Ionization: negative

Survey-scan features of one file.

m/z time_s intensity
716.682 47 6.3e2
800.643 47 5.6e2
884.604 47 4.2e2
718.681 47 3.8e2
634.724 47 3.6e2
466.801 47 3.4e2
968.573 47 3.3e2
382.841 47 3.2e2
1220.450 47 2.0e2
112.984 47 1.9e2
364.867 47 1.1e2
448.832 47 8.5e1
212.919 47 4.4e2
298.881 47 2.9e2
280.906 47 1.1e2
806.599 48 9.1e2
638.678 48 6.2e2
470.758 48 6.2e2
386.797 48 5.8e2
892.559 48 5.1e2
640.675 48 3.5e2
896.526 48 3.1e2
130.957 48 2.6e2
128.956 48 2.6e3
812.568 48 3.6e2
730.596 48 2.7e2
129.963 48 8.0e1
1238.380 48 7.4e1
333.058 49 1.4e2
880.539 49 7.4e1
173.102 49 5.8e2
257.064 49 2.7e2
104.033 50 4.9e2
145.057 50 1.2e3
127.049 50 2.4e2
128.034 50 9.4e1
162.936 51 2.7e3
232.982 51 1.1e2
364.842 51 2.4e2
538.727 51 2.3e2
